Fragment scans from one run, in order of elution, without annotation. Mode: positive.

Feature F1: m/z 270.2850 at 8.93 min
119.089 [53]
157.095 [42]
163.154 [80]
171.105 [42]
171.113 [61]
184.116 [53]
185.123 [78]
198.128 [56]
199.108 [44]
200.107 [104]
200.116 [57]
201.110 [40]
212.150 [44]
214.125 [999]
214.157 [47]
215.125 [151]
228.141 [57]
241.097 [62]

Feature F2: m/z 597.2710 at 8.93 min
110.035 [77]
123.042 [50]
123.050 [48]
123.055 [21]
210.068 [22]
210.088 [999]
211.088 [92]
295.255 [20]
309.130 [269]
309.143 [140]
310.133 [95]
311.141 [91]
311.152 [256]
312.146 [27]
312.167 [22]
320.239 [22]
497.248 [33]
498.241 [36]

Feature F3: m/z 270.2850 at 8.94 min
85.101 [64]
110.111 [64]
116.932 [52]
133.073 [67]
135.118 [51]
147.083 [54]
157.094 [98]
182.112 [162]
184.113 [114]
185.128 [79]
186.090 [49]
198.129 [67]
199.106 [69]
200.108 [202]
214.123 [999]
215.133 [67]
252.178 [54]
255.110 [59]

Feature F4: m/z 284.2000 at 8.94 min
85.037 [134]
113.020 [268]
113.029 [123]
124.126 [119]
170.100 [143]
184.116 [366]
185.118 [164]
185.124 [265]
186.128 [151]
186.142 [213]
198.131 [877]
199.136 [999]
200.134 [141]
241.176 [115]
252.085 [108]
252.105 [115]
266.193 [284]
267.191 [117]

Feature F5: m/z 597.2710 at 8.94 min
110.032 [59]
110.038 [39]
123.043 [38]
209.083 [20]
210.088 [999]
211.089 [73]
211.098 [39]
299.035 [22]
309.134 [420]
310.132 [67]
311.140 [78]
311.151 [108]
312.153 [15]
397.178 [16]
451.268 [14]
497.243 [46]
498.240 [48]
556.211 [15]

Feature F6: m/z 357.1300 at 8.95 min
102.090 [267]
135.079 [322]
145.098 [287]
159.114 [294]
163.110 [199]
167.114 [226]
187.140 [274]
205.154 [596]
215.142 [294]
224.174 [226]
231.120 [199]
233.156 [999]
234.207 [322]
253.208 [561]
255.139 [233]
270.183 [212]
286.313 [267]
317.172 [192]

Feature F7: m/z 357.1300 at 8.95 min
111.087 [350]
133.100 [340]
187.147 [368]
187.157 [405]
205.163 [492]
211.202 [359]
215.143 [350]
216.069 [267]
219.135 [313]
233.153 [999]
233.168 [359]
247.174 [543]
248.187 [377]
283.268 [763]
311.251 [313]
312.340 [405]
317.212 [888]
340.234 [423]

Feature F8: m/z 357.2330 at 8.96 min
119.091 [201]
121.099 [126]
121.108 [150]
133.113 [224]
135.116 [131]
145.099 [138]
163.114 [120]
177.169 [107]
187.148 [190]
187.165 [160]
205.159 [942]
233.153 [999]
243.145 [140]
257.106 [145]
265.187 [283]
317.210 [544]
317.238 [160]
325.228 [178]

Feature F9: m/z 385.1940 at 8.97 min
135.080 [46]
139.076 [49]
149.135 [49]
187.149 [147]
191.110 [43]
205.159 [677]
205.174 [88]
206.166 [84]
215.148 [101]
233.156 [999]
234.157 [123]
243.147 [62]
261.148 [53]
265.183 [119]
265.195 [57]
301.190 [123]
340.323 [51]
344.246 [48]

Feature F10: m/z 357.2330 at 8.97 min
67.062 [67]
107.084 [87]
121.101 [84]
127.077 [84]
135.016 [62]
177.162 [78]
187.149 [186]
187.159 [169]
191.146 [94]
203.076 [81]
205.153 [311]
205.161 [999]
206.163 [75]
233.157 [627]
234.155 [64]
234.163 [149]
261.147 [69]
265.179 [136]

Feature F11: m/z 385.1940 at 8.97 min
121.107 [39]
133.101 [38]
133.110 [61]
177.164 [43]
205.128 [44]
205.160 [454]
215.146 [161]
215.153 [45]
233.155 [999]
233.178 [40]
234.152 [50]
234.164 [129]
247.163 [48]
247.179 [41]
261.147 [63]
265.181 [144]
265.194 [59]
293.169 [35]

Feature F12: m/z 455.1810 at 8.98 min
198.840 [396]
210.080 [444]
211.144 [523]
219.112 [444]
223.151 [523]
256.956 [460]
268.207 [396]
281.813 [539]
288.150 [412]
291.178 [381]
299.183 [999]
370.078 [935]
373.208 [444]
373.246 [935]
374.206 [412]
381.733 [603]
411.256 [396]
415.254 [507]

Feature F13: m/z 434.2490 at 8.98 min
205.152 [48]
205.165 [280]
215.144 [56]
233.153 [669]
233.164 [215]
234.161 [244]
237.187 [46]
247.170 [55]
247.184 [40]
261.149 [193]
265.184 [571]
266.181 [70]
293.179 [999]
294.184 [73]
297.216 [160]
298.208 [55]
325.200 [76]
353.117 [28]

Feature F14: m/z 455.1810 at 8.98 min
83.083 [402]
89.064 [684]
102.054 [304]
109.029 [348]
174.088 [358]
218.998 [500]
223.159 [434]
232.141 [999]
271.169 [304]
278.113 [391]
284.147 [358]
299.363 [478]
304.196 [358]
310.815 [304]
384.425 [326]
411.266 [326]
414.270 [478]
438.330 [358]

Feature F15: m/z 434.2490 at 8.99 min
142.114 [43]
205.158 [196]
215.147 [90]
233.154 [999]
234.159 [105]
261.152 [204]
265.173 [130]
265.184 [410]
266.187 [52]
275.169 [110]
293.177 [927]
294.178 [102]
297.207 [164]
298.228 [40]
325.199 [46]
328.250 [44]
357.230 [70]
385.222 [49]

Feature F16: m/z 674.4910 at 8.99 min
59.054 [59]
115.072 [87]
115.080 [59]
116.080 [74]
117.090 [999]
118.092 [57]
147.119 [63]
175.130 [446]
175.138 [297]
233.179 [283]
407.333 [67]
425.307 [74]
492.840 [48]
523.381 [56]
537.323 [60]
657.484 [113]
658.503 [56]
674.487 [99]

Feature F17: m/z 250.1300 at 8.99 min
79.057 [95]
91.057 [149]
95.084 [127]
110.064 [108]
119.082 [100]
121.111 [85]
140.913 [111]
152.113 [135]
175.156 [97]
208.120 [354]
221.123 [999]
222.113 [105]
222.127 [393]
234.179 [135]
235.060 [105]
235.133 [455]
235.142 [353]
236.143 [127]

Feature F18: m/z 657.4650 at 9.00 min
59.052 [240]
97.063 [253]
117.091 [999]
117.096 [282]
118.096 [71]
175.135 [709]
176.135 [116]
207.073 [154]
233.178 [305]
496.286 [92]
521.171 [82]
534.954 [84]
575.166 [80]
601.284 [84]
612.331 [80]
617.185 [92]
618.339 [75]
622.210 [130]

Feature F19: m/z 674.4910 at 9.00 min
99.086 [46]
115.079 [120]
117.091 [999]
118.879 [119]
173.119 [50]
175.134 [747]
233.173 [55]
233.185 [141]
234.176 [50]
251.191 [44]
291.213 [71]
349.255 [49]
367.280 [51]
574.928 [54]
593.350 [108]
645.332 [50]
657.488 [65]
657.509 [53]

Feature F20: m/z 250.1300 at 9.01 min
78.035 [96]
107.085 [142]
121.075 [107]
121.102 [131]
140.960 [109]
149.075 [112]
178.074 [230]
205.204 [96]
206.096 [230]
206.206 [197]
208.115 [117]
220.115 [292]
221.118 [999]
221.133 [159]
222.127 [372]
235.114 [194]
235.133 [213]
235.143 [231]

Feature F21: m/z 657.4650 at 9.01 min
59.051 [76]
101.096 [90]
115.077 [183]
117.086 [288]
117.092 [999]
117.099 [309]
117.108 [296]
175.135 [284]
193.142 [64]
297.166 [67]
334.212 [70]
341.187 [149]
342.943 [67]
380.228 [67]
417.177 [72]
439.876 [147]
649.590 [85]
657.458 [64]

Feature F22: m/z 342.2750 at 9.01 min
143.090 [395]
299.261 [356]
301.081 [999]
302.083 [501]
315.093 [448]

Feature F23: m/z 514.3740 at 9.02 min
83.085 [89]
89.060 [589]
106.080 [222]
133.088 [999]
134.093 [128]
171.165 [86]
177.110 [108]
214.128 [117]
215.200 [119]
221.134 [122]
336.206 [100]
351.128 [626]
351.148 [139]
371.192 [89]
411.190 [97]
418.186 [117]
473.320 [125]
496.396 [97]

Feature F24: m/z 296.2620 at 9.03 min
67.059 [372]
71.085 [751]
81.068 [284]
83.089 [350]
85.099 [379]
95.056 [357]
95.085 [389]
95.092 [292]
108.094 [386]
109.103 [999]
111.118 [379]
121.100 [270]
133.100 [328]
135.117 [292]
140.912 [262]
209.057 [372]
214.921 [343]
280.209 [350]

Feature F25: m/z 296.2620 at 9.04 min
79.055 [275]
81.069 [570]
82.076 [248]
85.102 [307]
95.087 [496]
107.089 [610]
109.102 [275]
198.126 [288]
210.129 [416]
211.142 [999]
223.065 [315]
225.154 [248]
226.151 [241]
240.239 [322]
251.076 [275]
254.187 [308]
265.106 [302]
266.177 [369]

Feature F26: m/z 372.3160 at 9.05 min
95.085 [48]
97.097 [48]
114.120 [50]
125.098 [48]
137.098 [57]
143.052 [52]
176.080 [52]
190.096 [48]
192.994 [48]
202.100 [102]
227.043 [52]
229.067 [48]
254.250 [57]
271.207 [90]
273.120 [48]
283.266 [999]
313.088 [69]
337.214 [133]

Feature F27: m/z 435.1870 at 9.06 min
115.075 [168]
115.082 [72]
123.114 [23]
146.983 [230]
147.990 [34]
203.042 [53]
203.051 [50]
220.135 [22]
221.061 [132]
225.919 [21]
233.154 [22]
284.202 [25]
294.175 [33]
321.146 [999]
322.153 [77]
367.155 [108]
368.175 [23]
417.292 [25]

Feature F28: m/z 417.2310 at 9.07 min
107.089 [540]
149.098 [351]
151.106 [405]
154.135 [378]
187.064 [351]
205.090 [607]
210.151 [445]
233.150 [459]
261.168 [445]
265.108 [540]
276.137 [364]
279.165 [688]
287.147 [324]
290.836 [391]
307.194 [459]
331.117 [337]
377.233 [499]
417.237 [999]

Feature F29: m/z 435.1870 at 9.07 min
115.078 [208]
146.986 [390]
147.044 [40]
203.042 [95]
203.053 [105]
219.141 [56]
221.058 [170]
221.066 [58]
234.789 [40]
252.169 [41]
293.172 [42]
321.146 [999]
322.151 [171]
354.278 [63]
354.303 [45]
367.155 [219]
374.209 [41]
393.226 [40]

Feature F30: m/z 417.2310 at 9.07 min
144.815 [272]
160.074 [413]
165.118 [272]
168.128 [729]
189.130 [446]
219.146 [565]
250.134 [326]
253.133 [272]
255.891 [294]
293.188 [326]
294.169 [489]
294.828 [304]
334.835 [533]
334.849 [999]
345.179 [381]
348.990 [283]
355.289 [283]
417.227 [629]

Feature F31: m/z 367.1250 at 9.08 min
90.976 [565]
123.116 [527]
133.105 [754]
136.088 [622]
163.118 [640]
179.073 [999]
198.963 [810]
198.974 [601]
209.121 [509]
211.150 [509]
224.176 [659]
243.127 [622]
268.903 [772]
285.057 [735]
285.164 [678]
327.158 [490]
327.186 [754]
327.242 [509]

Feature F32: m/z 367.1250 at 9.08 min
127.018 [127]
163.020 [116]
176.056 [108]
198.965 [999]
198.975 [168]
275.236 [123]
279.139 [362]
283.056 [119]
286.135 [186]
286.253 [101]
289.143 [160]
308.154 [104]
327.187 [341]
327.195 [149]
335.101 [160]
349.225 [209]
350.237 [127]
350.281 [104]

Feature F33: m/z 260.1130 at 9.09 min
103.004 [76]
118.920 [136]
120.087 [99]
150.969 [104]
151.028 [117]
151.035 [138]
217.095 [86]
218.161 [102]
230.089 [78]
230.104 [110]
232.119 [216]
233.120 [151]
244.116 [146]
245.121 [999]
246.115 [329]
257.122 [86]
258.125 [125]
260.113 [104]

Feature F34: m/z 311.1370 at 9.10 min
109.105 [203]
135.091 [219]
183.084 [170]
190.167 [197]
191.145 [181]
195.114 [157]
195.123 [140]
205.102 [110]
216.093 [115]
219.139 [120]
222.106 [714]
223.118 [999]
224.114 [120]
235.117 [219]
265.118 [200]
265.162 [473]
283.175 [112]
294.149 [134]

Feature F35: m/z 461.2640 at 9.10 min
83.091 [374]
145.062 [383]
146.965 [332]
174.136 [281]
210.116 [289]
210.925 [999]
220.135 [298]
252.166 [451]
263.033 [264]
276.107 [281]
305.303 [281]
365.320 [544]
379.101 [684]
379.118 [817]
381.105 [258]
381.117 [320]
381.255 [613]
421.188 [323]

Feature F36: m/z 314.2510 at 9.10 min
133.066 [442]
140.071 [704]
174.133 [524]
185.130 [459]
186.113 [639]
188.145 [704]
193.133 [737]
205.068 [753]
226.129 [508]
227.146 [491]
230.159 [737]
235.171 [508]
272.219 [409]
273.223 [426]
274.214 [532]
285.249 [671]
286.211 [508]
297.073 [999]

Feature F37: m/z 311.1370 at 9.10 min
93.074 [135]
104.041 [201]
105.078 [347]
153.056 [141]
191.143 [172]
191.153 [200]
193.102 [156]
196.129 [150]
203.111 [123]
220.140 [126]
223.115 [999]
223.129 [194]
225.134 [207]
265.158 [447]
265.173 [482]
271.224 [135]
283.162 [163]
283.176 [154]

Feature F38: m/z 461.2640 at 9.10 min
109.105 [217]
155.033 [185]
157.051 [211]
210.921 [999]
264.973 [172]
266.148 [192]
269.151 [588]
273.169 [294]
279.153 [294]
280.165 [275]
306.150 [236]
339.134 [262]
371.157 [364]
379.104 [472]
379.116 [350]
380.112 [241]
380.294 [249]
402.901 [211]

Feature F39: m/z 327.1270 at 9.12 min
55.054 [92]
91.062 [66]
141.072 [103]
154.088 [158]
180.873 [66]
214.110 [119]
228.105 [188]
245.015 [82]
245.153 [89]
257.186 [69]
263.182 [119]
268.159 [87]
286.102 [87]
310.297 [134]
310.314 [999]
311.322 [327]
311.331 [110]
312.164 [89]

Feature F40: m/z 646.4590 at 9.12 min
89.062 [738]
133.085 [999]
171.184 [321]
177.117 [427]
215.193 [304]
215.204 [233]
223.148 [243]
259.227 [567]
265.165 [211]
319.171 [281]
353.216 [271]
367.169 [216]
475.167 [241]
489.259 [321]
519.280 [206]
564.346 [221]
601.286 [281]
605.363 [452]

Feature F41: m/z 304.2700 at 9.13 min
80.051 [999]
105.069 [247]
122.103 [277]
129.068 [564]
143.089 [237]
148.041 [386]
175.068 [287]
202.115 [247]
216.076 [297]
223.138 [396]
227.036 [257]
237.159 [287]
241.120 [267]
246.126 [297]
247.061 [287]
255.059 [237]
260.147 [406]
261.116 [267]

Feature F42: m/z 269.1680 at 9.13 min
93.076 [579]
105.066 [389]
107.093 [423]
115.059 [466]
121.107 [381]
123.123 [364]
165.069 [423]
181.108 [754]
185.122 [703]
191.075 [373]
195.116 [999]
198.140 [694]
200.104 [534]
210.142 [508]
212.143 [483]
252.170 [356]
252.181 [904]
254.110 [365]

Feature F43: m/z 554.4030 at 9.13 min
155.986 [126]
177.128 [142]
190.164 [121]
234.150 [162]
235.158 [531]
236.167 [999]
239.105 [182]
289.156 [152]
303.125 [177]
350.184 [152]
355.244 [470]
432.166 [277]
432.185 [215]
433.188 [202]
450.128 [152]
456.225 [136]
471.285 [152]
536.397 [126]

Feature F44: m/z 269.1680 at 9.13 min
58.997 [446]
81.069 [999]
131.059 [392]
132.076 [406]
132.999 [460]
171.048 [419]
180.096 [555]
184.107 [406]
186.093 [487]
195.117 [586]
195.126 [785]
196.122 [582]
198.135 [514]
209.136 [582]
214.115 [636]
223.104 [406]
227.172 [669]
237.163 [446]

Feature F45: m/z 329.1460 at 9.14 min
131.055 [99]
141.074 [215]
180.093 [184]
181.098 [190]
195.114 [491]
195.125 [192]
196.123 [146]
209.094 [165]
213.136 [91]
216.171 [105]
223.109 [365]
223.150 [129]
232.138 [105]
233.137 [212]
245.224 [176]
251.145 [999]
289.150 [191]
289.164 [165]

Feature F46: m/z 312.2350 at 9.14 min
104.052 [324]
131.095 [999]
134.943 [278]
145.099 [888]
145.110 [450]
151.107 [324]
175.073 [305]
178.083 [259]
180.074 [333]
192.154 [333]
204.181 [389]
226.154 [370]
240.178 [426]
253.206 [305]
254.245 [259]
294.196 [583]
295.135 [287]
296.073 [398]

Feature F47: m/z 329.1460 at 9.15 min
131.092 [142]
143.087 [164]
155.081 [142]
167.085 [145]
171.125 [157]
181.100 [205]
195.118 [999]
196.121 [224]
223.112 [170]
223.146 [406]
227.143 [164]
233.091 [149]
241.116 [180]
251.144 [500]
254.952 [189]
286.106 [138]
312.270 [153]
312.330 [224]

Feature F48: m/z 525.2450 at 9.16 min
110.033 [135]
123.043 [67]
138.067 [76]
210.086 [999]
211.094 [63]
237.111 [23]
238.117 [37]
239.125 [39]
309.132 [172]
309.147 [36]
310.145 [11]
311.147 [179]
312.149 [14]
425.212 [33]
425.236 [21]

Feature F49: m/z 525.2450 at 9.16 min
110.036 [177]
123.042 [51]
138.064 [52]
138.072 [30]
210.087 [999]
211.094 [73]
237.112 [28]
238.119 [37]
239.125 [12]
309.132 [173]
310.142 [35]
311.147 [172]
312.147 [16]
425.214 [10]
425.232 [13]
426.223 [16]

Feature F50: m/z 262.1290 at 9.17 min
67.062 [631]
95.090 [229]
109.073 [437]
134.081 [250]
145.105 [222]
147.114 [229]
165.056 [194]
165.081 [291]
179.112 [271]
180.124 [659]
206.100 [271]
207.105 [291]
220.107 [321]
220.115 [894]
233.131 [272]
235.133 [194]
236.142 [180]
247.138 [999]

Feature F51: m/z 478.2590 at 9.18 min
128.040 [218]
176.988 [233]
180.079 [533]
198.084 [488]
221.188 [195]
273.185 [225]
284.246 [225]
297.306 [353]
335.116 [203]
349.165 [195]
351.134 [999]
363.246 [368]
374.716 [375]
392.171 [360]
396.996 [218]
429.238 [286]
438.207 [420]
461.405 [203]

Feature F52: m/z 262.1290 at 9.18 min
93.074 [195]
95.085 [225]
133.098 [195]
133.110 [372]
135.119 [177]
136.048 [278]
137.061 [179]
181.070 [201]
220.109 [294]
220.118 [451]
222.128 [367]
227.181 [177]
232.115 [650]
233.116 [556]
246.127 [999]
247.057 [254]
247.131 [669]
247.140 [632]

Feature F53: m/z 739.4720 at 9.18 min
171.102 [333]
256.089 [308]
373.129 [284]
419.239 [272]
436.136 [259]
436.868 [259]
439.241 [308]
441.218 [247]
445.709 [296]
459.526 [531]
561.206 [345]
604.099 [999]
615.328 [272]
640.004 [493]
658.110 [580]
700.208 [382]
709.410 [259]
717.035 [345]

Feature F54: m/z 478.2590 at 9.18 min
100.109 [384]
124.081 [369]
175.132 [461]
264.905 [492]
297.762 [707]
306.316 [815]
343.226 [430]
365.259 [415]
388.247 [737]
418.212 [399]
429.257 [507]
429.744 [615]
429.758 [661]
430.230 [507]
438.193 [384]
438.216 [999]
444.196 [476]
444.296 [384]

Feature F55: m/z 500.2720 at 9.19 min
123.042 [999]
137.094 [304]
142.081 [357]
153.136 [304]
203.126 [371]
209.077 [357]
210.091 [622]
226.148 [569]
243.725 [437]
277.206 [463]
296.296 [371]
343.209 [437]
366.220 [529]
377.136 [450]
379.091 [304]
410.739 [318]
419.147 [423]
482.408 [384]

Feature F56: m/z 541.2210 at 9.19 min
117.095 [104]
126.008 [125]
139.020 [205]
147.066 [73]
154.040 [98]
181.166 [70]
219.188 [112]
226.061 [999]
239.091 [79]
388.299 [76]
393.329 [112]
399.092 [70]
431.127 [109]
441.801 [106]
459.251 [107]
514.290 [87]
525.864 [107]
528.591 [76]

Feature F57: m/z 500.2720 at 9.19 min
103.054 [281]
131.075 [561]
159.121 [281]
203.919 [426]
210.081 [269]
240.044 [247]
295.191 [303]
336.160 [258]
336.949 [426]
357.158 [269]
357.166 [525]
379.220 [539]
410.264 [999]
418.147 [292]
428.051 [359]
451.766 [639]
459.230 [281]
460.227 [269]

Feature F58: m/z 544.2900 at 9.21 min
130.042 [500]
175.135 [261]
242.090 [304]
257.045 [391]
274.000 [261]
275.065 [261]
286.132 [261]
311.242 [261]
371.333 [532]
375.066 [369]
392.660 [391]
393.199 [326]
449.147 [358]
475.300 [456]
483.132 [434]
489.263 [999]
495.778 [271]
511.158 [261]

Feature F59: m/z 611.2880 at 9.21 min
295.143 [848]
325.169 [924]
469.285 [621]
563.878 [999]

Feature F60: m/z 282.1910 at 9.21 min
69.069 [438]
79.056 [231]
91.058 [254]
95.090 [999]
97.105 [292]
119.090 [292]
123.114 [331]
134.976 [246]
135.100 [531]
144.084 [246]
152.108 [238]
168.081 [453]
170.097 [277]
211.129 [446]
212.141 [384]
239.121 [407]
252.185 [392]
282.188 [511]

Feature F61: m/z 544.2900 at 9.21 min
81.065 [510]
85.105 [490]
177.077 [490]
223.068 [714]
236.166 [836]
270.244 [714]
339.311 [530]
376.350 [490]
381.224 [754]
386.240 [571]
388.925 [571]
395.209 [490]
409.836 [693]
432.164 [490]
439.694 [490]
484.258 [612]
486.010 [999]
503.288 [883]

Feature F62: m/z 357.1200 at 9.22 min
97.103 [387]
104.997 [322]
154.010 [290]
173.138 [623]
177.139 [548]
185.162 [301]
191.116 [999]
219.139 [666]
222.105 [344]
223.108 [451]
238.235 [354]
243.289 [333]
275.152 [333]
276.122 [312]
317.198 [944]
317.213 [340]
339.286 [354]
340.234 [333]

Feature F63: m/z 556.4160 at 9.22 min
93.063 [68]
100.113 [75]
155.156 [94]
197.890 [112]
234.150 [135]
234.167 [86]
235.151 [364]
235.168 [224]
236.163 [999]
289.161 [177]
309.154 [101]
345.209 [114]
373.200 [70]
469.229 [73]
483.693 [91]
506.825 [83]
538.425 [161]
538.459 [208]

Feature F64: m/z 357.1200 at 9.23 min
91.058 [360]
133.106 [279]
145.101 [557]
150.138 [290]
151.049 [325]
158.047 [244]
161.136 [279]
180.046 [290]
191.145 [999]
221.886 [511]
226.178 [279]
235.127 [314]
275.239 [255]
276.261 [279]
283.111 [279]
317.169 [290]
317.200 [697]
355.125 [279]

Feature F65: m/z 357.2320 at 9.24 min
147.117 [341]
164.880 [435]
191.139 [764]
199.034 [294]
221.219 [282]
223.126 [423]
228.943 [329]
230.193 [588]
243.078 [411]
249.111 [282]
253.116 [400]
270.067 [294]
297.172 [353]
311.243 [317]
317.164 [576]
317.193 [999]
340.318 [470]
341.216 [294]

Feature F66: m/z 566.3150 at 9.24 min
133.088 [247]
148.082 [317]
300.098 [329]
301.181 [282]
308.049 [235]
308.195 [235]
311.147 [388]
319.113 [282]
323.236 [776]
347.166 [388]
353.157 [235]
382.688 [282]
455.178 [999]
475.669 [423]
476.785 [282]
483.143 [294]
496.227 [247]
560.170 [247]

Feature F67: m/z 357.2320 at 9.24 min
171.080 [661]
173.134 [817]
175.140 [486]
177.097 [486]
191.145 [739]
202.098 [506]
206.188 [603]
216.876 [603]
219.041 [545]
221.105 [681]
253.138 [564]
269.980 [778]
276.083 [642]
281.134 [564]
316.227 [856]
317.196 [999]
339.162 [778]
340.319 [758]

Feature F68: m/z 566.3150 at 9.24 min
149.058 [281]
153.099 [236]
213.080 [281]
252.933 [247]
300.166 [258]
304.153 [247]
345.138 [269]
351.121 [269]
357.152 [561]
371.092 [393]
391.207 [516]
441.254 [483]
444.271 [348]
474.299 [370]
490.312 [999]
509.317 [269]
525.129 [281]
548.245 [281]

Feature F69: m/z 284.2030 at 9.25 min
107.088 [388]
174.033 [424]
185.123 [995]
191.194 [459]
212.140 [445]
213.158 [588]
225.076 [632]
231.880 [367]
236.088 [480]
239.084 [517]
239.097 [999]
246.000 [332]
266.182 [425]
266.191 [729]
267.188 [332]
268.123 [773]
268.134 [547]
270.104 [508]

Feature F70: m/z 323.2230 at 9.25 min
95.028 [17]
107.084 [12]
121.098 [11]
132.081 [12]
162.037 [11]
164.088 [13]
187.109 [13]
195.074 [18]
206.081 [12]
206.099 [16]
241.174 [999]
242.176 [185]
249.180 [12]
264.051 [11]
274.174 [14]
277.160 [26]
283.212 [25]
286.252 [12]

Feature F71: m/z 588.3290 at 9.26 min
170.123 [526]
177.122 [508]
203.041 [631]
232.147 [421]
243.133 [491]
290.203 [683]
357.153 [578]
386.668 [543]
401.195 [648]
408.170 [578]
435.103 [473]
460.279 [421]
465.126 [421]
485.206 [999]
498.132 [578]
507.059 [438]
550.327 [473]
577.324 [964]

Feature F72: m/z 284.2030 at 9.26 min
107.088 [141]
110.108 [123]
122.107 [152]
160.085 [146]
185.124 [679]
198.120 [125]
198.128 [128]
199.134 [276]
202.135 [132]
211.067 [152]
213.155 [214]
224.142 [141]
225.076 [999]
239.088 [528]
241.181 [149]
253.110 [184]
266.190 [586]
268.131 [276]

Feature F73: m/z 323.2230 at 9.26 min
91.064 [28]
114.028 [17]
123.111 [12]
125.007 [18]
127.037 [21]
153.099 [36]
158.899 [19]
195.086 [30]
195.122 [12]
225.152 [13]
238.164 [17]
241.173 [999]
242.171 [83]
242.256 [15]
277.073 [14]
278.163 [27]
294.156 [14]
309.246 [13]

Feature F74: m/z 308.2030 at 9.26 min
80.062 [396]
100.083 [999]
121.066 [283]
125.983 [320]
156.885 [339]
178.104 [650]
185.893 [405]
186.123 [377]
228.082 [283]
233.104 [273]
251.167 [349]
252.083 [283]
277.183 [283]
278.194 [339]
280.133 [462]
291.118 [763]
292.123 [424]
292.222 [594]

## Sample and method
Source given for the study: cover crops
Preparation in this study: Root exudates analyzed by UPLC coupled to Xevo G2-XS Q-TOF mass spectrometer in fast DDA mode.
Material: root exudate
Dataset: CoverCrop RootExudates LCMS/MS DDA
Keywords: cover crops
Repository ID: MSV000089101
